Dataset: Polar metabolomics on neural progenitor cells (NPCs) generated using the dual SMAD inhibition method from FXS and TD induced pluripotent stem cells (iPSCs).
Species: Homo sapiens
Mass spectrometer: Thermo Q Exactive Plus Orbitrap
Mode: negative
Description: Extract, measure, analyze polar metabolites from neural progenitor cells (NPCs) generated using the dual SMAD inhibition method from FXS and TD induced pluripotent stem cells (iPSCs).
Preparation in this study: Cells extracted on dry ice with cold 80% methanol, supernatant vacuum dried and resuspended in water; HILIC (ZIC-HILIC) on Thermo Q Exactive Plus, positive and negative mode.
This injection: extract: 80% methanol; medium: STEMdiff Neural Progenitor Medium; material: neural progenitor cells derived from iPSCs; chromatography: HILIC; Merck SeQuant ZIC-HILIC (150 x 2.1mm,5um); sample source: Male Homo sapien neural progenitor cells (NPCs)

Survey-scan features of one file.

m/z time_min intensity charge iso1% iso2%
131.070 2.62 1.5e5 - - -
122.032 2.62 1.4e5 - - -
91.039 2.62 1.3e5 - - -
169.097 2.64 3.7e5 - - -
220.065 2.64 1.5e5 - - -
115.002 2.64 1.3e5 - - -
119.048 2.69 1.3e5 - - -
117.020 2.71 5.9e5 - - -
220.083 2.71 2.3e5 - - -
215.068 2.71 1.8e5 - - -
206.068 2.71 1.7e5 - - -
174.030 2.71 1.6e5 - - -
176.065 2.71 1.6e5 - - -
74.989 2.71 1.5e5 - - -
192.088 2.71 1.5e5 - - -
131.060 2.71 1.5e5 - - -
207.052 2.71 1.4e5 - - -
197.057 2.71 1.4e5 - - -
163.069 2.71 1.4e5 - - -
170.071 2.71 1.3e5 - - -
199.081 2.71 1.3e5 - - -
219.052 2.71 1.3e5 - - -
190.081 2.71 1.3e5 - - -
129.045 2.71 1.3e5 - - -
180.041 2.78 2.1e5 - - -
102.055 2.78 1.7e5 - - -
455.321 2.81 4.2e5 1 21 -
482.349 2.81 2.8e5 - - -
143.070 2.81 1.5e5 - - -
115.039 2.83 1.1e6 - - -
162.959 2.83 1.4e5 - - -
209.045 2.85 2.7e5 - - -
124.047 2.88 1.8e5 - - -
117.019 2.90 3.6e5 - - -
146.046 2.90 1.6e5 - - -
72.992 2.90 1.6e5 - - -
85.003 2.90 1.5e5 - - -
129.029 2.90 1.3e5 - - -
134.046 2.92 3.0e5 - - -
98.948 2.95 9.6e5 - - -
100.945 2.95 2.6e5 - - -
427.290 2.97 1.7e5 - - -
212.074 3.00 1.8e5 - - -
100.998 3.02 1.1e6 - - -
149.000 3.02 4.3e5 - - -
192.049 3.02 1.7e5 - - -
426.287 3.02 7.0e5 - - -
101.059 3.04 7.7e5 - - -
115.014 3.04 4.0e5 - - -
172.051 3.04 2.2e5 - - -
174.041 3.04 1.8e5 - - -
144.019 3.04 1.7e5 - - -
131.043 3.07 1.7e5 - - -
182.056 3.07 1.4e5 - - -
94.003 3.09 6.5e5 - - -
117.020 3.09 5.2e5 - - -
76.003 3.09 3.6e5 - - -
132.039 3.09 1.7e5 - - -
146.046 3.09 1.4e5 - - -
119.048 3.09 1.4e5 - - -
101.034 3.09 1.3e5 - - -
118.003 3.12 1.9e5 - - -
164.057 3.12 1.8e5 - - -
176.020 3.12 1.6e5 - - -
142.050 3.14 1.9e5 - - -
182.963 3.14 1.6e5 - - -
135.011 3.16 6.8e5 - - -
122.032 3.16 1.5e5 - - -
241.084 3.21 4.1e5 - - -
128.932 3.21 3.5e5 - - -
271.095 3.21 1.9e5 - - -
126.935 3.23 5.9e5 - - -
82.945 3.23 2.0e5 - - -
213.089 3.26 1.1e6 - - -
119.024 3.26 1.1e6 - - -
188.057 3.26 8.2e5 - - -
201.078 3.26 8.0e5 - - -
212.094 3.26 7.7e5 - - -
156.056 3.26 6.5e5 - - -
196.062 3.26 6.1e5 - - -
155.035 3.26 5.8e5 - - -
230.104 3.26 5.2e5 - - -
185.046 3.26 4.8e5 - - -
199.062 3.26 4.0e5 - - -
117.045 3.26 3.8e5 - - -
147.055 3.26 3.3e5 - - -
215.057 3.26 2.3e5 - - -
141.020 3.26 2.1e5 - - -
119.048 3.26 2.1e5 - - -
188.082 3.26 2.1e5 - - -
174.030 3.26 2.0e5 - - -
273.111 3.26 2.0e5 - - -
238.085 3.26 1.8e5 - - -
186.067 3.26 1.7e5 - - -
181.051 3.26 1.7e5 - - -
221.068 3.26 1.7e5 - - -
147.075 3.26 1.6e5 - - -
103.998 3.26 1.6e5 - - -
199.081 3.26 1.5e5 - - -
160.087 3.26 1.4e5 - - -
